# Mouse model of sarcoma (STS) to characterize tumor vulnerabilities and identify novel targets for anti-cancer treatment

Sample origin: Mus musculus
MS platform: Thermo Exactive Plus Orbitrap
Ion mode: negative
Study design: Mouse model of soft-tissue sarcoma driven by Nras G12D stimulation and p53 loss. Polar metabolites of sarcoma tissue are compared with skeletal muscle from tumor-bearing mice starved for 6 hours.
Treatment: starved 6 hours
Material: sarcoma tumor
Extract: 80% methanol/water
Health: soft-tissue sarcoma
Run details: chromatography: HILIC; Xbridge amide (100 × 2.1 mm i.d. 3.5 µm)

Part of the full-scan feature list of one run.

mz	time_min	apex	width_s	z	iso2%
333.113	1.71	6.1e4	11	-	-
270.208	1.71	5.9e4	5	-	-
557.458	1.71	4.6e4	5	-	-
630.487	1.73	3.1e5	6	1	-
233.154	1.73	2.5e5	11	1	-
209.118	1.73	2.4e5	7	-	-
335.223	1.73	2.4e5	10	-	-
337.237	1.73	2.3e5	12	-	-
511.473	1.73	2.1e5	7	1	-
213.150	1.73	1.9e5	7	-	-
535.472	1.73	1.9e5	5	1	-
537.488	1.73	1.8e5	9	1	-
185.155	1.73	1.7e5	7	-	-
555.274	1.73	1.6e5	6	-	-
654.487	1.73	1.6e5	7	1	-
561.489	1.73	1.5e5	5	-	-
656.502	1.73	1.5e5	8	-	-
215.165	1.73	9.9e4	5	-	-
221.082	1.73	9.3e4	5	-	-
314.122	1.73	9.2e4	9	-	-
772.525	1.73	7.5e4	6	-	-
769.506	1.73	7.3e4	13	-	-
83.050	1.73	7.1e4	5	-	-
420.251	1.73	4.6e4	8	-	-
325.239	1.73	3.2e4	6	-	-
339.255	1.73	3.1e4	12	-	-
114.934	1.73	3.0e4	8	-	-
169.123	1.75	3.4e5	6	-	-
271.228	1.75	3.4e5	7	1	-
507.272	1.75	3.3e5	6	1	-
281.265	1.75	3.3e5	11	-	-
404.187	1.75	3.1e5	9	1	-
437.241	1.75	2.6e5	8	1	-
281.261	1.75	2.6e5	11	-	-
411.160	1.75	2.1e5	8	1	-
286.091	1.75	1.9e5	8	-	-
183.139	1.75	1.9e5	6	-	-
279.124	1.75	1.4e5	6	-	-
210.107	1.75	1.4e5	11	-	-
510.228	1.75	8.6e4	6	-	-
265.181	1.75	6.0e4	7	-	-
185.061	1.75	6.0e4	6	-	-
71.013	1.75	2.8e4	7	-	-
166.979	1.77	2.8e5	5	-	-
112.052	1.77	2.5e5	57	-	-
253.160	1.77	2.4e5	8	1	-
239.060	1.77	1.9e5	9	-	-
254.912	1.77	1.9e5	8	-	-
306.114	1.77	1.7e5	8	-	-
70.313	1.77	1.7e5	11	-	-
255.279	1.77	8.7e4	9	-	-
189.129	1.77	8.0e4	6	-	-
149.097	1.77	7.0e4	9	-	-
167.108	1.77	6.7e4	11	-	-
161.914	1.77	4.9e4	5	-	-
70.564	1.77	1.9e4	8	-	-
138.020	1.77	1.9e4	13	-	-
101.061	1.79	3.2e5	6	-	-
641.408	1.79	2.6e5	7	1	-
313.238	1.79	1.7e5	6	-	-
155.108	1.79	1.6e5	6	-	-
200.108	1.79	1.5e5	9	-	-
202.051	1.79	1.5e5	7	-	-
223.029	1.79	1.5e5	7	-	-
134.007	1.79	1.3e5	7	-	-
363.252	1.79	1.3e5	12	-	-
667.422	1.79	1.3e5	6	-	-
745.504	1.79	1.2e5	11	1	-
211.076	1.79	1.2e5	8	-	-
85.029	1.79	1.0e5	6	-	-
315.254	1.79	9.6e4	6	-	-
377.236	1.79	9.5e4	12	-	-
255.368	1.79	9.4e4	8	-	-
333.208	1.79	9.2e4	9	-	-
382.239	1.79	7.9e4	7	-	-
257.984	1.79	6.8e4	5	-	-
665.407	1.79	6.3e4	7	-	-
183.103	1.79	6.3e4	8	-	-
431.171	1.79	6.1e4	5	-	-
483.362	1.79	5.9e4	3	-	-
191.108	1.79	5.8e4	7	-	-
112.988	1.79	4.9e4	17	-	-
130.066	1.79	3.3e4	9	-	-
293.249	1.79	2.9e4	11	-	-
126.996	1.79	2.6e4	7	-	-
773.536	1.79	2.4e4	8	-	-
356.281	1.81	3.4e5	6	1	-
164.978	1.81	2.9e5	6	-	-
194.989	1.81	2.5e5	6	-	-
451.229	1.81	2.0e5	5	-	-
293.191	1.81	1.9e5	7	-	-
165.041	1.81	1.7e5	11	-	-
354.265	1.81	1.6e5	7	-	-
119.050	1.81	1.6e5	9	-	-
504.308	1.81	1.4e5	5	-	-
131.060	1.81	1.3e5	5	-	-
305.142	1.81	1.2e5	5	-	-
477.244	1.81	1.1e5	6	-	-
228.120	1.81	1.1e5	8	-	-
355.228	1.81	1.1e5	7	-	-
118.030	1.81	1.1e5	7	-	-
385.166	1.81	8.2e4	6	-	-
117.046	1.81	7.7e4	7	-	-
436.343	1.81	7.5e4	5	-	-
317.249	1.81	7.2e4	8	-	-
315.196	1.81	6.7e4	12	-	-
265.108	1.81	6.5e4	6	-	-
294.244	1.81	5.2e4	6	-	-
563.505	1.81	4.9e4	7	-	-
400.307	1.81	4.5e4	6	-	-
509.378	1.81	4.3e4	6	-	-
192.103	1.81	2.8e4	7	-	-
94.981	1.83	3.4e5	7	-	-
171.096	1.83	3.3e5	7	-	-
233.191	1.83	3.2e5	7	1	-
461.291	1.83	2.4e5	8	1	-
213.056	1.83	2.3e5	8	-	-
295.264	1.83	2.0e5	7	1	-
309.207	1.83	1.6e5	9	-	-
156.060	1.83	1.4e5	5	-	-
166.979	1.83	1.3e5	5	-	-
187.134	1.83	1.3e5	5	-	-
164.035	1.83	1.2e5	5	-	-
141.092	1.83	1.2e5	6	-	-
453.157	1.83	1.0e5	6	-	-
424.286	1.83	9.1e4	7	-	-
330.265	1.83	8.8e4	5	-	-
145.080	1.83	7.5e4	6	-	-
297.207	1.83	7.0e4	5	-	-
179.071	1.83	6.7e4	6	-	-
197.060	1.83	3.8e4	6	-	-
173.075	1.85	2.9e5	6	-	-
133.992	1.85	2.8e5	5	-	-
152.039	1.85	2.7e5	5	-	-
151.040	1.85	2.3e5	7	-	-
164.021	1.85	2.0e5	7	-	-
413.291	1.85	2.0e5	6	1	-
438.303	1.85	1.5e5	6	1	-
437.291	1.85	1.4e5	6	-	-
178.054	1.85	1.3e5	4	-	-
253.145	1.85	1.3e5	7	-	-
344.281	1.85	1.1e5	6	-	-
554.516	1.85	1.1e5	4	-	-
198.071	1.85	1.0e5	5	-	-
309.222	1.85	9.4e4	6	-	-
76.970	1.85	9.2e4	5	-	-
136.017	1.85	8.8e4	5	-	-
211.134	1.85	8.3e4	8	-	-
435.252	1.85	7.7e4	4	-	-
199.134	1.85	7.2e4	7	-	-
269.176	1.85	7.1e4	4	-	-
267.160	1.85	6.7e4	6	-	-
80.965	1.85	5.5e4	13	-	-
245.013	1.85	5.4e4	6	-	-
387.276	1.85	5.1e4	6	-	-
220.098	1.85	4.9e4	5	-	-
163.113	1.85	4.4e4	17	-	-
120.045	1.85	4.3e4	8	-	-
131.065	1.85	4.2e4	5	-	-
115.921	1.85	4.0e4	19	-	-
129.092	1.87	3.3e5	6	-	-
351.220	1.87	2.6e5	13	1	-
135.045	1.87	2.1e5	12	1	-
261.222	1.87	1.7e5	7	-	-
117.071	1.87	1.1e5	4	-	-
395.295	1.87	7.9e4	5	-	-
149.061	1.87	6.5e4	13	-	-
409.236	1.87	6.4e4	5	-	-
391.213	1.87	4.9e4	5	-	-
223.181	1.87	4.1e4	8	-	-
327.218	1.87	3.9e4	7	-	-
125.097	1.87	3.6e4	8	-	-
255.160	1.87	3.5e4	5	-	-
136.040	1.87	3.2e4	15	-	-
169.087	1.87	2.9e4	14	-	-
83.025	1.87	2.6e4	9	-	-
74.033	1.87	2.5e4	14	-	-
421.143	1.89	2.4e5	6	-	-
242.176	1.89	2.2e5	6	-	-
188.072	1.89	1.8e5	8	-	-
621.337	1.89	1.7e5	5	-	-
410.222	1.89	1.6e5	8	-	-
171.103	1.89	1.4e5	11	-	-
71.014	1.89	1.3e5	4	-	-
514.284	1.89	1.3e5	5	1	-
599.321	1.89	1.1e5	5	-	-
230.965	1.89	1.1e5	9	-	-
619.291	1.89	9.9e4	5	-	-
568.269	1.89	7.3e4	5	-	-
423.139	1.89	7.0e4	5	-	-
117.049	1.89	6.3e4	7	-	-
157.087	1.89	4.7e4	11	-	-
127.076	1.89	2.5e4	7	-	-
301.166	1.89	2.4e4	7	-	-
168.014	1.91	1.5e5	23	-	-
136.892	1.91	1.3e5	23	-	-
117.019	1.91	1.3e5	12	-	-
195.811	1.91	1.1e5	12	-	-
132.868	1.91	9.1e4	23	-	-
116.972	1.91	7.0e4	23	-	-
